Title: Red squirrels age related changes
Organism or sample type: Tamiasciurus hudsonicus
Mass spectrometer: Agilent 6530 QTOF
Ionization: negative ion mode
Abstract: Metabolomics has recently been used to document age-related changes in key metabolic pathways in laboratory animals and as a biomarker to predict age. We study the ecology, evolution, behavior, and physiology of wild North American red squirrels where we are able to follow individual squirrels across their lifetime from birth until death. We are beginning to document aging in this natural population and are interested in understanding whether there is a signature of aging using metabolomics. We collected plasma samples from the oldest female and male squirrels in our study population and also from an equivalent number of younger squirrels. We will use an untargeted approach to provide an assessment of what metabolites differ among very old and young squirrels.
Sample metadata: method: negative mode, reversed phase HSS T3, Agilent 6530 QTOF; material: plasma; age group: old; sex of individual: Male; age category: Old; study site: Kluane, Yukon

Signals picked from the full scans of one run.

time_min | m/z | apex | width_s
22.29 | 530.303 | 8.4e4 | 6
22.30 | 540.332 | 1.2e6 | 5
22.30 | 540.532 | 7.9e4 | 3
22.31 | 526.294 | 1.5e4 | 3
22.32 | 661.433 | 6.1e4 | 3
22.32 | 400.213 | 2.0e4 | 4
22.32 | 271.228 | 1.0e4 | 3
22.33 | 452.279 | 2.1e5 | 3
22.33 | 299.202 | 1.0e5 | 4
22.33 | 794.535 | 4.9e4 | 3
22.33 | 947.611 | 1.7e4 | 3
22.34 | 327.254 | 1.4e4 | 3
22.34 | 480.309 | 1.4e4 | 6
22.34 | 631.476 | 1.3e4 | 4
22.34 | 645.491 | 1.1e4 | 4
22.34 | 478.294 | 8.8e4 | 3
22.34 | 367.190 | 1.9e4 | 4
22.34 | 844.550 | 1.1e4 | 3
22.36 | 590.348 | 2.6e5 | 4
22.37 | 502.294 | 5.5e4 | 4
22.37 | 251.201 | 3.3e4 | 3
22.37 | 580.318 | 2.8e4 | 4
22.37 | 658.334 | 1.1e4 | 3
22.39 | 614.347 | 6.4e4 | 2
22.39 | 305.179 | 3.3e4 | 8
22.39 | 325.274 | 1.5e4 | 4
22.39 | 526.295 | 3.3e4 | 3
22.40 | 551.361 | 1.3e5 | 3
22.40 | 969.716 | 1.1e4 | 2
22.41 | 473.365 | 2.7e5 | 3
22.42 | 556.319 | 6.5e4 | 6
22.43 | 566.348 | 9.2e5 | 4
22.44 | 478.295 | 7.1e5 | 3
22.45 | 425.327 | 2.7e4 | 4
22.46 | 634.335 | 2.1e4 | 7
22.46 | 546.283 | 1.3e4 | 4
22.47 | 535.364 | 1.2e4 | 3
22.48 | 271.228 | 6.3e4 | 3
22.49 | 130.944 | 2.8e4 | 14
22.49 | 295.189 | 2.2e4 | 3
22.49 | 524.336 | 1.2e4 | 3
22.49 | 327.127 | 1.2e4 | 3
22.50 | 227.202 | 8.9e4 | 3
22.50 | 311.169 | 4.1e4 | 13
22.51 | 616.362 | 2.4e4 | 4
22.51 | 436.284 | 2.1e4 | 3
22.51 | 581.478 | 1.9e4 | 2
22.52 | 554.348 | 2.8e5 | 3
22.52 | 389.248 | 7.5e4 | 3
22.52 | 399.276 | 5.9e4 | 3
22.52 | 544.308 | 4.7e4 | 2
22.52 | 622.335 | 1.7e4 | 3
22.53 | 341.270 | 9.2e4 | 3
22.53 | 466.295 | 2.3e4 | 3
22.54 | 301.218 | 3.4e4 | 3
22.54 | 392.287 | 1.4e4 | 5
22.55 | 592.364 | 1.4e5 | 3
22.55 | 526.352 | 3.8e4 | 3
22.56 | 582.335 | 2.1e4 | 3
22.57 | 824.582 | 2.5e4 | 3
22.57 | 504.309 | 2.3e4 | 3
22.58 | 277.218 | 1.0e6 | 4
22.58 | 345.205 | 6.8e4 | 4
22.58 | 577.424 | 5.4e4 | 3
22.58 | 638.365 | 2.9e4 | 3
22.58 | 377.143 | 2.8e4 | 3
22.58 | 313.193 | 2.2e4 | 3
22.58 | 100.934 | 2.0e4 | 14
22.58 | 335.177 | 1.4e4 | 3
22.58 | 396.117 | 1.4e4 | 3
22.59 | 609.492 | 2.3e4 | 4
22.59 | 889.587 | 1.8e4 | 3
22.59 | 623.508 | 1.7e4 | 4
22.59 | 682.391 | 1.2e4 | 4
22.59 | 800.582 | 5.6e4 | 3
22.60 | 462.299 | 2.5e4 | 3
22.61 | 568.364 | 3.7e5 | 3
22.61 | 636.354 | 1.8e4 | 3
22.62 | 480.310 | 6.6e4 | 3
22.62 | 776.580 | 1.2e4 | 3
22.63 | 253.217 | 1.4e5 | 4
22.63 | 413.306 | 2.3e4 | 3
22.63 | 321.204 | 1.8e4 | 3
22.63 | 451.342 | 1.7e4 | 6
22.64 | 552.367 | 4.9e4 | 3
22.65 | 241.217 | 1.7e4 | 3
22.66 | 675.412 | 2.6e4 | 3
22.67 | 417.302 | 1.3e5 | 3
22.67 | 369.208 | 2.7e4 | 4
22.67 | 940.665 | 1.7e4 | 2
22.67 | 625.425 | 1.4e4 | 2
22.68 | 558.334 | 5.7e4 | 6
22.68 | 824.583 | 5.2e4 | 3
22.68 | 633.493 | 2.6e4 | 4
22.68 | 961.589 | 1.9e4 | 3
22.69 | 301.218 | 1.3e5 | 4
22.69 | 647.509 | 2.8e4 | 4
22.69 | 568.364 | 7.4e5 | 5
22.70 | 480.311 | 6.4e5 | 3
22.71 | 241.218 | 1.8e4 | 3
22.73 | 850.596 | 1.5e4 | 2
22.74 | 327.234 | 2.6e5 | 3
22.74 | 826.597 | 3.4e4 | 2
22.74 | 629.455 | 2.4e4 | 3
22.74 | 299.259 | 1.1e4 | 3
22.74 | 710.422 | 1.1e4 | 3
22.74 | 303.233 | 1.3e6 | 3
22.74 | 339.209 | 7.9e4 | 3
22.74 | 393.262 | 5.4e4 | 2
22.74 | 802.598 | 5.0e4 | 3
22.74 | 371.221 | 4.6e4 | 3
22.74 | 605.455 | 4.3e4 | 3
22.74 | 635.519 | 3.9e4 | 2
22.74 | 433.332 | 3.2e4 | 4
22.74 | 363.209 | 1.8e4 | 3
22.74 | 666.396 | 1.3e4 | 3
22.74 | 649.519 | 1.1e4 | 2
22.75 | 391.270 | 1.7e5 | 2
22.75 | 401.291 | 3.7e4 | 3
22.75 | 419.316 | 1.9e4 | 3
22.76 | 279.234 | 4.2e6 | 3
22.76 | 315.210 | 2.1e5 | 3
22.76 | 347.221 | 1.3e5 | 4
22.76 | 581.456 | 9.3e4 | 4
22.76 | 311.169 | 7.3e4 | 3
22.76 | 611.508 | 6.3e4 | 4
22.76 | 325.239 | 6.0e4 | 3
22.76 | 431.317 | 5.4e4 | 3
22.76 | 559.473 | 4.9e4 | 3
22.76 | 377.273 | 4.9e4 | 10
22.76 | 625.524 | 4.8e4 | 4
22.76 | 379.159 | 3.8e4 | 5
22.76 | 594.378 | 3.0e4 | 3
22.76 | 337.183 | 2.6e4 | 4
22.76 | 686.422 | 2.6e4 | 5
22.76 | 116.928 | 2.3e4 | 3
22.76 | 828.611 | 1.9e4 | 3
22.76 | 895.632 | 1.8e4 | 4
22.76 | 452.188 | 1.7e4 | 6
22.76 | 387.254 | 1.1e4 | 4
22.77 | 398.133 | 6.2e4 | 3
22.77 | 642.396 | 4.2e4 | 4
22.77 | 367.245 | 3.1e4 | 4
22.77 | 506.326 | 2.5e4 | 3
22.77 | 649.445 | 1.8e4 | 4
22.77 | 443.316 | 1.1e4 | 4
22.78 | 415.208 | 1.1e4 | 5
22.79 | 473.307 | 3.2e4 | 3
22.81 | 267.233 | 2.1e4 | 4
22.81 | 829.653 | 1.3e4 | 3
22.82 | 451.343 | 4.0e4 | 3
22.83 | 464.315 | 6.2e4 | 3
22.83 | 369.300 | 3.0e4 | 3
22.84 | 582.379 | 4.2e4 | 5
22.88 | 323.221 | 7.9e4 | 4
22.88 | 391.288 | 5.8e4 | 19
22.88 | 466.331 | 5.7e4 | 3
22.88 | 601.521 | 5.6e4 | 3
22.88 | 531.347 | 5.6e4 | 3
22.88 | 533.455 | 5.0e4 | 3
22.88 | 445.333 | 4.7e4 | 5
22.88 | 594.397 | 3.4e4 | 4
22.88 | 638.424 | 2.8e4 | 5
22.88 | 495.370 | 2.8e4 | 3
22.88 | 587.509 | 2.4e4 | 3
22.88 | 313.192 | 2.3e4 | 4
22.88 | 428.188 | 1.6e4 | 5
22.88 | 554.383 | 1.4e4 | 3
22.88 | 391.208 | 1.1e4 | 5
22.88 | 541.375 | 1.1e4 | 3
22.88 | 369.244 | 1.1e4 | 3
22.89 | 255.233 | 1.3e6 | 3
22.89 | 305.249 | 4.0e5 | 3
22.89 | 329.249 | 2.1e5 | 3
22.89 | 301.238 | 7.5e4 | 3
22.89 | 374.133 | 6.3e4 | 3
22.89 | 511.473 | 3.5e4 | 3
22.89 | 291.209 | 3.3e4 | 3
22.89 | 355.159 | 3.3e4 | 4
22.89 | 341.226 | 3.2e4 | 3
22.89 | 479.375 | 3.1e4 | 3
22.89 | 515.352 | 2.5e4 | 4
22.89 | 373.236 | 2.5e4 | 3
22.89 | 583.470 | 2.0e4 | 3
22.89 | 383.258 | 1.8e4 | 4
22.89 | 651.531 | 1.3e4 | 4
22.89 | 607.465 | 1.1e4 | 3
22.89 | 365.225 | 3.2e4 | 3
22.89 | 397.235 | 2.0e4 | 3
22.90 | 597.364 | 1.5e4 | 8
22.92 | 407.317 | 2.4e4 | 4
22.95 | 381.258 | 5.0e4 | 5
22.95 | 595.343 | 1.3e4 | 4
22.96 | 281.250 | 4.5e6 | 3
22.96 | 317.226 | 2.3e5 | 3
22.96 | 349.237 | 1.5e5 | 4
22.96 | 585.488 | 1.2e5 | 4
22.96 | 327.255 | 1.1e5 | 3
22.96 | 563.506 | 1.1e5 | 3
22.96 | 400.149 | 8.4e4 | 4
